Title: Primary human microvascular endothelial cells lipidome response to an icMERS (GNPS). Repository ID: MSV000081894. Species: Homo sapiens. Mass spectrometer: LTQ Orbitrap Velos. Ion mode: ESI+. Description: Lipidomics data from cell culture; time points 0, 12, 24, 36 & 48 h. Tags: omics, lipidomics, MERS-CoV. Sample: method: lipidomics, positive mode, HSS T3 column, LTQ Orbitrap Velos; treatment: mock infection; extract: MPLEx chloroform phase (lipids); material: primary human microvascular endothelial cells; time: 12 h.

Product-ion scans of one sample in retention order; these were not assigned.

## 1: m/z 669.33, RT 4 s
mass: [151.0795, 153.0123, 236.8630, 277.2484, 295.2753, 323.1119, 340.0364, 343.2400, 367.1377, 477.6945, 483.3757, 484.3806, 547.3347, 554.2772, 563.9816, 590.2469, 593.4548, 607.4041, 608.5941, 609.7736, 610.8026, 625.0322, 632.8386, 633.6492, 650.2361, 651.1489, 652.3162, 661.5356]
intensity: [5, 3, 3, 10, 83, 3, 26, 3, 3, 3, 3, 7, 3, 3, 3, 3, 3, 3, 3, 3, 3, 4, 4, 3, 5, 10, 100, 4]

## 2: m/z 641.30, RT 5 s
mass: [153.1164, 185.0742, 267.2353, 280.9817, 309.2503, 339.9138, 341.2592, 357.1205, 394.8337, 397.4274, 421.1146, 425.1981, 434.8398, 439.1964, 455.9020, 465.2518, 479.3592, 487.3544, 511.1142, 543.1965, 578.6707, 588.8238, 605.0893, 606.2688, 620.2173, 622.4540, 623.6298, 624.3368]
intensity: [5, 5, 68, 5, 5, 31, 8, 5, 5, 6, 5, 5, 5, 4, 6, 6, 6, 6, 6, 5, 6, 4, 5, 7, 7, 14, 58, 100]

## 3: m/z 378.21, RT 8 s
mass: [79.0188, 93.0923, 95.0852, 97.1025, 108.8517, 113.1039, 123.0683, 125.0736, 141.1312, 143.1307, 172.9999, 178.9135, 209.1663, 219.2424, 231.0291, 239.1437, 246.9124, 248.1996, 293.1372, 304.1282, 315.1701, 333.2332, 333.9825, 342.1057, 343.1886, 350.3929, 360.2531, 361.2337]
intensity: [16, 20, 31, 58, 16, 50, 60, 21, 34, 14, 15, 17, 16, 16, 17, 16, 17, 49, 15, 15, 55, 43, 22, 16, 22, 26, 76, 100]

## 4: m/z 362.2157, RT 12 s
mass: [97.0641, 99.0953, 110.9528, 113.0981, 115.1342, 122.9575, 137.0097, 141.1648, 155.1849, 157.0786, 162.1176, 181.0785, 211.1899, 215.0672, 232.1733, 251.1324, 253.2658, 255.1530, 269.9838, 289.0372, 299.2305, 316.2930, 317.1449, 319.0865, 326.2329, 327.2410, 344.3586, 345.2079]
intensity: [25, 25, 15, 26, 18, 19, 18, 10, 13, 26, 10, 21, 17, 16, 33, 10, 13, 9, 14, 14, 64, 9, 40, 13, 11, 25, 49, 100]

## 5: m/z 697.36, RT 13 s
mass: [138.8678, 166.8420, 305.3394, 323.3090, 339.9948, 377.1641, 453.3446, 483.3939, 511.0607, 512.3699, 513.0281, 519.1160, 521.5394, 535.4658, 599.4122, 610.4968, 612.5065, 628.1756, 639.3362, 645.3104, 653.3806, 657.3260, 661.6680, 666.7653, 678.0748, 680.2430, 687.8884, 688.8353]
intensity: [6, 4, 18, 100, 30, 4, 6, 5, 5, 9, 4, 6, 4, 3, 7, 5, 5, 5, 4, 4, 6, 4, 6, 3, 5, 97, 3, 4]

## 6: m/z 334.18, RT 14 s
mass: [84.9038, 98.8667, 101.0656, 108.9106, 113.0954, 115.1011, 131.1406, 137.0298, 138.1717, 142.8182, 149.1296, 157.1292, 160.9385, 167.1762, 169.1112, 170.9234, 207.0269, 249.1750, 257.0644, 271.2527, 274.0606, 275.1885, 288.1542, 289.2362, 299.0963, 302.1210, 316.2491, 317.1229]
intensity: [29, 44, 40, 34, 54, 50, 20, 40, 25, 20, 25, 22, 31, 25, 29, 19, 20, 21, 25, 27, 22, 21, 25, 78, 23, 27, 62, 100]

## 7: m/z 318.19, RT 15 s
mass: [95.0417, 96.9680, 99.0409, 101.1194, 109.0729, 111.0796, 113.1203, 115.0906, 123.1490, 125.1282, 127.1145, 137.0400, 143.1571, 156.9231, 165.0048, 169.1222, 182.9846, 187.0135, 224.0934, 243.1151, 251.1547, 255.0975, 273.2284, 276.9375, 277.7669, 282.9125, 300.1733, 301.2001]
intensity: [7, 16, 17, 7, 7, 9, 13, 10, 11, 6, 9, 7, 6, 19, 7, 10, 12, 9, 6, 7, 10, 14, 21, 6, 7, 13, 15, 100]

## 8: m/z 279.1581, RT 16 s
mass: [131.8338, 149.0229, 260.8598, 261.1780]
intensity: [9, 100, 13, 13]

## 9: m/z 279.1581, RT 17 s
mass: [122.8964, 137.1703, 148.9751, 195.1901, 204.1621, 205.0581, 219.1229, 233.1120, 235.0732, 236.0132, 237.0583, 237.9681, 243.2572, 261.0861]
intensity: [4, 2, 30, 2, 5, 100, 5, 4, 5, 2, 3, 3, 4, 22]

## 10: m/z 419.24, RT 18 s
mass: [97.0738, 123.0503, 195.2343, 213.2150, 256.0808, 261.2393, 265.1714, 274.2872, 275.2174, 277.2530, 289.0230, 293.2817, 311.0450, 313.0336, 315.2296, 319.3970, 328.2100, 338.2037, 345.1871, 356.2984, 359.1676, 361.1649, 363.0897, 374.1881, 374.9796, 383.1062, 401.0437, 402.1345]
intensity: [25, 23, 22, 37, 24, 41, 34, 32, 83, 23, 52, 65, 22, 33, 28, 22, 24, 53, 30, 76, 40, 28, 28, 46, 43, 43, 98, 100]

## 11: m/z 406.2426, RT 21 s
mass: [95.0622, 97.0659, 100.9557, 111.1149, 113.1086, 125.1154, 137.0059, 152.8304, 165.1212, 200.9674, 243.0957, 269.1638, 276.0884, 285.1512, 301.2228, 303.1721, 306.9384, 311.0498, 327.3137, 332.1972, 343.1507, 346.1720, 355.0848, 361.2473, 362.1644, 371.0868, 388.1942, 389.2668]
intensity: [19, 32, 17, 21, 20, 19, 21, 22, 26, 17, 18, 16, 100, 16, 17, 18, 22, 19, 17, 16, 80, 25, 19, 78, 24, 37, 92, 92]

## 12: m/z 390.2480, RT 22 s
mass: [96.8997, 110.1003, 111.0304, 113.1269, 123.1043, 148.9894, 166.9776, 169.0550, 170.1699, 232.2859, 233.1796, 260.1149, 261.1685, 279.2514, 280.2182, 289.1902, 306.0458, 307.2774, 312.2243, 327.1018, 328.2426, 333.2546, 346.3171, 347.1693, 362.9182, 373.1332, 374.3348, 376.0677]
intensity: [4, 3, 3, 24, 4, 100, 23, 4, 3, 3, 3, 9, 33, 96, 3, 4, 4, 4, 5, 7, 21, 5, 13, 7, 3, 25, 15, 3]

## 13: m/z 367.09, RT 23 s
mass: [139.0676, 205.1535, 241.2484, 251.1342, 269.1131, 271.1899, 293.2969, 303.2820, 304.1302, 305.2371, 307.1049, 307.9856, 309.0676, 309.9073, 311.2287, 320.9244, 321.7759, 325.2830, 331.2701, 332.2218, 340.0911, 349.3227, 363.1340]
intensity: [3, 2, 5, 3, 3, 2, 4, 3, 2, 4, 6, 3, 100, 3, 3, 3, 3, 2, 5, 3, 44, 31, 3]

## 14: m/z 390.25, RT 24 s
mass: [111.0912, 113.0479, 121.1333, 143.1142, 151.1124, 157.0531, 181.0580, 183.0879, 185.1174, 229.2081, 241.0631, 243.2075, 260.2391, 267.1671, 269.2107, 295.2819, 306.3192, 309.3394, 325.3120, 327.2189, 330.1583, 337.2618, 345.2007, 348.2018, 354.9907, 361.4052, 372.1797, 373.2711]
intensity: [8, 9, 7, 17, 10, 13, 7, 8, 10, 8, 12, 12, 25, 12, 18, 9, 42, 16, 10, 36, 32, 16, 65, 8, 21, 8, 70, 100]

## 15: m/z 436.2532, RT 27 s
mass: [98.9994, 113.1039, 114.9146, 119.1569, 124.9118, 157.1082, 188.1819, 210.9572, 235.0844, 279.0482, 306.2043, 307.1630, 333.2561, 335.2743, 350.7848, 355.1533, 362.2524, 373.9258, 376.0438, 376.8850, 379.1500, 389.4628, 390.4283, 391.2982, 393.2672, 401.1591, 418.1006, 419.2249]
intensity: [17, 18, 20, 13, 11, 25, 11, 11, 12, 11, 35, 10, 10, 10, 11, 11, 20, 19, 17, 18, 10, 19, 14, 54, 24, 22, 66, 100]

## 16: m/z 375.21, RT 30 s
mass: [99.0842, 165.1975, 169.1574, 187.1201, 191.1021, 196.1201, 209.1654, 245.2892, 247.1302, 269.1829, 292.2928, 293.2791, 300.1916, 301.1941, 302.2657, 311.1766, 312.1844, 313.2582, 315.1785, 317.1163, 319.0436, 330.1800, 330.8386, 332.1094, 349.2336, 357.4301, 358.2936, 359.2405]
intensity: [8, 8, 6, 7, 9, 9, 18, 8, 10, 7, 9, 100, 8, 10, 53, 8, 15, 9, 9, 12, 18, 14, 8, 18, 8, 46, 62, 9]

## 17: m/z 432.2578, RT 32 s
mass: [141.0513, 148.9823, 176.9829, 210.9110, 255.0618, 258.9681, 263.2211, 274.9306, 282.1690, 287.1911, 289.1768, 293.2831, 303.2848, 320.8763, 322.9909, 334.8825, 352.1266, 359.1537, 370.2852, 373.1347, 374.3522, 377.3566, 387.3722, 388.2947, 397.9907, 415.3404, 416.1963, 417.2787]
intensity: [29, 14, 12, 12, 12, 13, 10, 33, 11, 14, 22, 17, 25, 23, 24, 10, 12, 11, 21, 18, 11, 13, 50, 100, 18, 58, 91, 12]

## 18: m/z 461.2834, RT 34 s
mass: [121.0895, 149.1385, 155.0995, 167.1147, 211.1155, 249.1634, 251.2894, 289.2898, 303.3273, 307.1949, 321.0266, 329.2388, 331.1997, 335.2956, 341.0083, 341.9725, 357.1657, 363.3185, 397.4815, 398.3789, 415.4367, 416.2770, 417.1964, 418.0871, 426.2337, 443.1798, 444.3322, 452.4691]
intensity: [13, 16, 19, 26, 18, 13, 12, 50, 33, 19, 18, 14, 17, 14, 21, 15, 13, 21, 13, 13, 17, 41, 23, 26, 27, 100, 38, 14]

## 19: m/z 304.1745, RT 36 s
mass: [65.0319, 72.9433, 97.0823, 99.0512, 111.1140, 113.1193, 125.0882, 137.0515, 157.0872, 158.9512, 185.1303, 209.0190, 211.2348, 212.1922, 213.1238, 215.1964, 226.1673, 232.2560, 241.1819, 244.1241, 245.0669, 247.0250, 251.1228, 259.1871, 260.1533, 263.1713, 269.2773, 287.0374]
intensity: [3, 6, 11, 8, 10, 12, 5, 5, 6, 4, 3, 5, 11, 3, 3, 3, 3, 3, 15, 3, 3, 3, 3, 19, 4, 4, 10, 100]

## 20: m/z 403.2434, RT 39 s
mass: [99.0288, 124.9601, 171.1278, 183.0350, 187.1520, 197.1020, 198.9994, 212.0978, 231.2943, 235.1390, 255.1605, 271.1119, 283.2115, 297.3156, 305.0586, 312.1536, 313.0002, 324.1682, 326.6949, 329.2167, 340.0860, 356.7043, 358.2468, 359.1185, 376.1260, 384.3892, 385.2549, 386.2282]
intensity: [8, 9, 12, 8, 6, 9, 7, 6, 10, 9, 18, 22, 17, 8, 18, 7, 10, 7, 13, 14, 24, 14, 11, 17, 9, 14, 100, 50]

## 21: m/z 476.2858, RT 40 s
mass: [123.0157, 139.0539, 198.1174, 210.9639, 269.3134, 287.1720, 289.2946, 290.9690, 329.3991, 347.1972, 363.1707, 379.2539, 380.1609, 386.3566, 394.9406, 403.3080, 405.1830, 414.0491, 415.2102, 419.3009, 431.3376, 433.0568, 435.7184, 441.0790, 442.2313, 458.4368, 459.4428, 460.3317]
intensity: [15, 13, 11, 11, 21, 15, 11, 14, 12, 36, 12, 17, 11, 11, 11, 23, 14, 18, 11, 25, 11, 14, 11, 17, 22, 17, 100, 42]

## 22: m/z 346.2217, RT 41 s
mass: [103.1410, 111.1490, 113.1255, 114.1190, 123.0740, 157.2061, 159.1418, 167.1036, 169.1231, 190.1989, 201.2016, 221.1832, 222.9861, 227.2267, 256.8653, 257.9590, 258.7757, 278.8857, 283.3475, 286.0170, 295.2867, 300.3708, 301.2502, 304.2786, 305.2353, 311.3458, 328.2167, 329.2888]
intensity: [4, 5, 6, 5, 4, 10, 9, 5, 4, 4, 3, 7, 13, 7, 5, 4, 4, 4, 29, 5, 8, 4, 47, 4, 7, 9, 20, 100]

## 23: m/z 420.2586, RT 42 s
mass: [101.1309, 155.1878, 156.9091, 167.0999, 195.1709, 213.1320, 253.0894, 261.1975, 270.2465, 284.1784, 291.2311, 309.3222, 318.3391, 323.0327, 338.9759, 358.3298, 359.2569, 361.1874, 363.2806, 367.4426, 375.2760, 376.2792, 376.9137, 378.1415, 385.3259, 386.2957, 403.1925, 404.2261]
intensity: [8, 10, 9, 16, 8, 9, 8, 9, 8, 9, 11, 13, 8, 17, 14, 15, 9, 13, 14, 9, 29, 100, 19, 9, 9, 11, 69, 28]

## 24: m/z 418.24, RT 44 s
mass: [99.0573, 111.0813, 113.1448, 123.1180, 169.1385, 174.0582, 217.0421, 227.0110, 252.1799, 257.2859, 260.1257, 271.2596, 286.2123, 299.2664, 313.1823, 315.2234, 319.2651, 341.2799, 355.1523, 358.1849, 359.0219, 373.1569, 374.8983, 376.8614, 381.9841, 383.3215, 400.1440, 401.1900]
intensity: [13, 13, 6, 6, 11, 8, 7, 11, 7, 7, 8, 6, 8, 6, 11, 11, 6, 12, 35, 8, 9, 42, 7, 6, 6, 51, 33, 100]

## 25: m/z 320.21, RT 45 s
mass: [97.1197, 111.0703, 112.9585, 125.1490, 139.1440, 152.1560, 157.1793, 159.0881, 161.1716, 162.1411, 169.1703, 173.1839, 181.0208, 221.1666, 227.2433, 229.1703, 243.0785, 245.1244, 257.2316, 260.9453, 267.3322, 268.1607, 275.2136, 277.2630, 278.9771, 285.2964, 303.2046, 304.2978]
intensity: [19, 8, 18, 7, 12, 6, 20, 16, 9, 8, 9, 11, 7, 9, 12, 6, 7, 7, 17, 12, 13, 5, 19, 6, 18, 27, 100, 6]

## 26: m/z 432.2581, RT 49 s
mass: [110.9062, 113.0678, 115.0356, 123.1214, 125.0546, 153.0733, 157.0749, 161.1284, 165.0868, 166.9719, 183.1922, 188.1012, 209.0305, 211.1172, 288.1870, 302.1054, 307.1872, 309.1905, 323.1129, 328.8466, 335.3965, 351.3251, 369.1472, 387.0923, 397.2132, 413.6764, 414.3334, 415.2359]
intensity: [5, 15, 6, 8, 5, 8, 8, 4, 6, 6, 5, 5, 5, 8, 4, 6, 4, 5, 9, 5, 5, 6, 14, 21, 11, 4, 15, 100]

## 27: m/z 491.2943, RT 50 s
mass: [113.1392, 123.1227, 211.2317, 224.2122, 233.2283, 265.2376, 267.1201, 272.1443, 302.1722, 319.1549, 331.0804, 335.0475, 346.3809, 362.1783, 371.3857, 389.2916, 404.3152, 407.9378, 415.2585, 429.2899, 431.0922, 432.3094, 445.3973, 446.6669, 448.2847, 457.0412, 474.3268, 475.2842]
intensity: [14, 31, 22, 21, 25, 17, 17, 16, 21, 24, 17, 14, 18, 64, 27, 15, 15, 15, 15, 45, 21, 66, 23, 21, 17, 19, 100, 96]

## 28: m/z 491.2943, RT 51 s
mass: [121.9810, 133.1505, 137.0721, 153.0878, 215.1087, 229.1483, 237.2556, 295.2986, 307.0458, 330.9876, 361.0980, 365.2198, 373.0700, 392.8658, 403.0620, 406.4847, 410.2834, 413.1394, 429.1086, 431.0444, 432.7904, 445.0711, 446.1681, 447.0397, 456.3809, 473.1537, 474.0333, 481.7130]
intensity: [15, 27, 19, 16, 13, 20, 14, 16, 13, 17, 16, 18, 14, 23, 23, 13, 18, 17, 16, 62, 14, 20, 17, 17, 26, 100, 71, 24]

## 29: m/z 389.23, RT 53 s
mass: [107.0462, 157.1351, 189.0204, 236.0854, 241.7667, 255.1891, 263.2815, 271.0541, 285.2256, 291.2158, 297.2496, 300.9009, 304.0096, 305.2057, 313.3767, 317.2455, 325.2169, 326.3107, 327.0079, 329.1168, 331.2216, 342.1038, 343.3057, 345.1499, 354.2617, 359.3194, 371.1469, 372.1432]
intensity: [26, 12, 9, 9, 9, 17, 11, 8, 15, 30, 10, 16, 10, 9, 9, 22, 11, 33, 14, 38, 27, 11, 13, 12, 11, 17, 100, 87]

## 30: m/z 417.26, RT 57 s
mass: [137.1540, 255.1570, 270.0453, 280.9824, 287.2074, 297.0242, 303.0384, 311.1529, 312.2858, 318.9856, 322.0702, 327.9827, 331.9731, 333.1404, 335.3111, 354.3994, 357.1497, 359.0181, 361.4482, 362.7746, 372.2897, 373.3841, 382.2764, 390.8583, 399.1259, 400.3117, 408.1966, 413.4877]
intensity: [9, 12, 8, 23, 17, 15, 13, 18, 19, 14, 12, 11, 9, 12, 11, 17, 11, 17, 13, 8, 16, 30, 22, 11, 100, 56, 12, 11]

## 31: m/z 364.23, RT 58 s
mass: [99.0013, 115.1418, 125.1050, 141.0934, 157.1419, 159.0353, 196.1922, 197.1951, 203.1972, 216.9716, 232.1950, 234.1616, 251.1998, 254.1927, 261.1513, 267.1676, 273.2103, 275.0007, 278.1540, 290.2271, 301.2485, 302.0388, 305.3197, 308.2447, 319.3500, 321.3384, 346.2193, 347.2790]
intensity: [11, 22, 12, 16, 14, 12, 11, 11, 14, 19, 12, 7, 32, 13, 10, 8, 8, 8, 13, 14, 46, 15, 9, 11, 7, 25, 100, 38]

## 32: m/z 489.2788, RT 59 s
mass: [164.9305, 169.1517, 209.0630, 229.0972, 263.0945, 281.2584, 287.1765, 297.2457, 335.1651, 348.1424, 377.0622, 391.0748, 401.4269, 413.3934, 415.0927, 428.9642, 431.3552, 433.0893, 435.8131, 444.3622, 445.3357, 452.8390, 454.2292, 461.3210, 471.1584, 472.3073, 473.3976, 481.2805]
intensity: [18, 25, 22, 23, 22, 32, 20, 19, 39, 21, 21, 55, 41, 20, 26, 27, 26, 22, 24, 28, 47, 21, 25, 40, 68, 100, 22, 59]

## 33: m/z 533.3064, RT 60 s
mass: [158.1118, 179.1791, 202.8443, 232.1995, 279.0662, 302.8404, 329.2447, 352.9098, 360.1729, 400.9517, 403.1279, 407.2888, 412.1862, 423.4256, 435.1022, 451.6685, 459.0783, 470.8839, 473.4576, 476.3992, 488.1793, 489.3295, 502.8217, 504.9806, 506.6783, 515.3167, 516.2681, 525.0341]
intensity: [17, 10, 14, 12, 14, 12, 11, 17, 16, 12, 56, 14, 11, 21, 21, 10, 12, 12, 25, 12, 17, 11, 14, 13, 18, 100, 24, 47]

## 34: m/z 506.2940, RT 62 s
mass: [111.0523, 113.1373, 123.0625, 127.0479, 137.0673, 139.1385, 151.1293, 155.1482, 181.0410, 185.0851, 187.1658, 213.0297, 271.1390, 273.3014, 376.2236, 408.4319, 421.2580, 425.2303, 434.2803, 443.2603, 443.8710, 445.3397, 447.2558, 449.1529, 461.2824, 471.2129, 488.4589, 489.2554]
intensity: [16, 13, 46, 20, 16, 12, 16, 12, 14, 13, 13, 17, 17, 14, 41, 14, 17, 28, 11, 56, 21, 15, 14, 21, 64, 62, 78, 100]

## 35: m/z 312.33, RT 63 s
mass: [81.1012, 123.1173, 167.0487, 169.0693, 180.2279, 181.0488, 183.1657, 184.1583, 196.1311, 201.9177, 212.1367, 224.0225, 225.2147, 238.1656, 239.0482, 251.3057, 252.1743, 253.0537, 270.2482, 271.0544, 271.8946, 274.9609, 276.2304, 277.1785, 285.3422, 294.1273, 295.0819, 297.1293]
intensity: [7, 11, 11, 8, 8, 28, 19, 9, 10, 8, 12, 10, 9, 7, 9, 19, 8, 26, 8, 9, 11, 14, 15, 11, 10, 81, 100, 7]

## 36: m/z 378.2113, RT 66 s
mass: [97.0977, 99.1182, 111.1339, 113.1250, 115.1231, 123.1365, 125.1654, 137.1578, 142.1804, 153.1920, 155.1081, 157.1547, 171.1436, 173.0828, 183.2132, 189.2027, 229.1582, 231.1628, 280.2043, 287.1450, 315.1714, 318.1734, 332.3604, 333.2311, 337.0268, 343.1796, 360.2855, 361.2567]
intensity: [80, 100, 19, 60, 17, 48, 23, 13, 15, 14, 26, 40, 28, 20, 40, 15, 15, 14, 18, 13, 91, 17, 20, 36, 18, 41, 95, 71]

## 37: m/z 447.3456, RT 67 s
mass: [141.0914, 149.0671, 211.1955, 215.1502, 264.9810, 287.2310, 288.0989, 289.1590, 307.1770, 349.0620, 384.1140, 387.0447, 388.0175, 389.0393, 401.2013, 403.0165, 412.4073, 429.1812, 430.4236, 431.2492]
intensity: [57, 7, 2, 2, 3, 4, 5, 100, 31, 3, 3, 4, 2, 3, 2, 5, 3, 11, 14, 10]

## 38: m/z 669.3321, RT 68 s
mass: [137.1328, 275.7562, 277.3073, 291.2668, 295.3252, 301.2655, 309.3273, 311.2564, 335.1352, 340.0005, 341.2029, 359.0669, 369.4245, 370.4154, 395.1808, 397.1895, 462.4983, 480.3115, 484.4236, 539.3081, 550.9547, 558.7724, 571.3170, 595.4257, 633.3030, 651.1492, 651.8625, 652.4791]
intensity: [8, 7, 20, 7, 59, 8, 10, 18, 8, 42, 13, 8, 16, 14, 8, 8, 10, 10, 44, 14, 10, 8, 23, 9, 8, 42, 24, 100]

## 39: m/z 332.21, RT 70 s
mass: [99.0791, 127.0735, 128.9008, 141.1750, 151.0442, 157.1743, 169.2143, 171.1683, 179.0687, 184.9772, 198.1772, 204.2187, 218.0043, 235.1135, 236.9293, 244.7305, 251.1368, 255.1129, 258.2792, 269.2726, 269.9725, 278.1312, 286.0586, 287.2496, 289.0752, 290.8917, 297.1703, 315.2182]
intensity: [6, 6, 2, 3, 5, 6, 4, 5, 6, 4, 3, 4, 6, 4, 4, 2, 3, 5, 4, 21, 3, 2, 3, 14, 3, 3, 17, 100]

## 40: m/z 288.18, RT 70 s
mass: [99.0484, 106.0858, 114.9680, 155.9190, 158.9309, 227.2001, 232.7581, 282.2734]
intensity: [4, 100, 5, 5, 4, 37, 4, 4]

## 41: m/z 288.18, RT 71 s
mass: [97.0785, 101.1254, 106.0841, 107.1345, 111.1204, 113.0317, 115.1204, 120.9768, 123.0079, 125.1261, 139.0426, 141.0237, 153.0661, 168.9464, 175.1235, 207.1189, 211.1075, 225.0471, 227.2348, 243.2451, 244.0599, 246.9942, 253.0512, 265.0641, 270.0969, 271.1089, 272.9207, 274.2072]
intensity: [17, 6, 99, 4, 10, 3, 4, 9, 16, 21, 6, 6, 13, 5, 9, 4, 10, 12, 23, 17, 3, 7, 42, 3, 26, 100, 4, 5]

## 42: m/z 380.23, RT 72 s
mass: [99.1091, 165.0703, 204.0133, 237.3009, 243.0241, 250.2216, 262.3239, 266.2834, 279.0602, 281.0980, 282.9717, 291.2871, 292.2192, 293.2656, 297.8503, 299.3377, 306.2902, 317.1878, 320.2133, 320.8524, 322.2065, 335.2769, 336.3176, 339.2654, 344.4196, 345.2410, 362.3378, 363.2837]
intensity: [11, 16, 10, 10, 16, 8, 11, 9, 9, 9, 8, 21, 20, 20, 12, 12, 17, 32, 27, 9, 22, 44, 13, 8, 9, 26, 100, 72]

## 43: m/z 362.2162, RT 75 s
mass: [95.1142, 99.0845, 113.0967, 115.0074, 123.1266, 131.0799, 139.1653, 141.1841, 142.0847, 153.1828, 157.1210, 171.1370, 174.0912, 215.2324, 232.2710, 248.1644, 255.1735, 270.3060, 271.2148, 299.1287, 302.1269, 306.8853, 311.3401, 317.2027, 318.1796, 326.2802, 327.1595, 345.1968]
intensity: [5, 28, 15, 10, 8, 8, 7, 6, 5, 5, 12, 6, 5, 6, 20, 8, 7, 8, 24, 19, 5, 9, 5, 23, 8, 8, 8, 100]

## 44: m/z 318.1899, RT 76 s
mass: [83.0879, 109.1170, 111.0947, 113.0641, 115.0330, 123.1434, 125.0866, 127.0645, 137.1360, 143.1058, 155.1430, 157.0660, 167.2157, 169.2157, 177.1100, 185.0197, 201.1603, 215.1852, 227.2782, 243.1172, 255.2177, 259.0393, 267.2282, 273.1712, 275.1268, 283.2065, 300.1364, 301.1184]
intensity: [6, 5, 6, 13, 6, 6, 5, 4, 4, 5, 6, 22, 4, 5, 5, 3, 3, 4, 5, 4, 11, 7, 5, 12, 4, 8, 18, 100]

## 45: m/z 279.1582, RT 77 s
mass: [149.0620, 167.1814, 205.0667, 221.1876, 238.0537, 243.2611, 251.1626, 261.1281, 262.2429]
intensity: [25, 3, 100, 4, 3, 4, 4, 25, 3]

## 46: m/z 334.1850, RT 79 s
mass: [69.0990, 97.1302, 99.0686, 101.0856, 111.1237, 113.0343, 115.0682, 139.0586, 149.0391, 155.0545, 157.1365, 162.0505, 167.0623, 169.2164, 169.9106, 171.1360, 179.1093, 193.1038, 203.1883, 241.2367, 271.1563, 281.1093, 293.9745, 298.1442, 299.3069, 306.0676, 316.1376, 317.1178]
intensity: [8, 25, 12, 23, 17, 14, 30, 16, 8, 24, 15, 12, 15, 21, 14, 29, 19, 8, 16, 12, 36, 16, 10, 16, 10, 17, 100, 70]

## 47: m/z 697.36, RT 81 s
mass: [265.0444, 291.1615, 307.2246, 309.1494, 323.3048, 336.1342, 340.0172, 344.9059, 421.2938, 423.0768, 441.3328, 487.2116, 494.5847, 503.8049, 512.3955, 525.2305, 554.4245, 580.4074, 593.4255, 598.9620, 611.5298, 632.8353, 637.0617, 637.9201, 639.2608, 678.6303, 679.6962, 680.5495]
intensity: [7, 11, 11, 9, 100, 7, 32, 9, 11, 11, 12, 12, 9, 9, 26, 7, 7, 7, 10, 24, 13, 7, 8, 9, 13, 7, 67, 72]

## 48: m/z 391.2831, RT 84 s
mass: [71.1024, 92.0163, 113.0354, 114.0233, 149.0139, 167.0042, 168.8342, 177.0795, 237.1697, 261.2363, 279.1715, 287.1681, 289.0433, 291.0330, 293.0762, 307.2921, 314.2555, 328.0293, 329.0777, 331.2231, 345.1789, 355.2398, 356.3997, 363.1509, 373.2578, 374.1397]
intensity: [15, 3, 31, 3, 98, 24, 5, 3, 3, 15, 100, 2, 2, 3, 4, 4, 3, 7, 4, 9, 3, 3, 3, 9, 19, 29]

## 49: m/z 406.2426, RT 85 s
mass: [97.0447, 99.1001, 113.1516, 123.1413, 139.1501, 144.1906, 157.1886, 171.0483, 187.1249, 199.2496, 211.1162, 219.1207, 271.1517, 276.1752, 309.1518, 313.2930, 316.1770, 339.2398, 343.1032, 346.1285, 348.8144, 361.2754, 369.3929, 370.2634, 371.2400, 386.1243, 388.2988, 389.1548]
intensity: [27, 20, 23, 24, 16, 18, 17, 16, 25, 9, 15, 10, 10, 92, 17, 9, 10, 16, 54, 28, 10, 78, 15, 11, 16, 12, 74, 100]

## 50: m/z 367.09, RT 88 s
mass: [123.1054, 137.0190, 139.1717, 179.1195, 181.1306, 207.1861, 227.2240, 235.1082, 237.0478, 269.0336, 275.3047, 279.2567, 281.3203, 282.9358, 293.2563, 295.2933, 297.3519, 303.3227, 307.1424, 309.0323, 321.3192, 322.2689, 323.0783, 331.1747, 340.0811, 349.2273, 350.4256, 358.6837]
intensity: [10, 4, 6, 3, 4, 4, 4, 4, 5, 4, 5, 10, 3, 3, 8, 7, 3, 3, 10, 100, 5, 5, 3, 10, 50, 43, 12, 3]

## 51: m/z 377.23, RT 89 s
mass: [79.0997, 95.1065, 99.0548, 140.9680, 157.1899, 177.1800, 184.9625, 193.1863, 247.1741, 256.2503, 259.2562, 279.0051, 303.2311, 305.2651, 313.9765, 315.2923, 317.0672, 319.1272, 321.1179, 327.1913, 331.0905, 332.2002, 332.9328, 341.2490, 342.4196, 345.3083, 359.0699, 360.1358]
intensity: [9, 8, 22, 9, 9, 9, 11, 8, 21, 13, 7, 8, 7, 9, 23, 17, 20, 24, 9, 9, 7, 9, 11, 18, 14, 9, 100, 53]
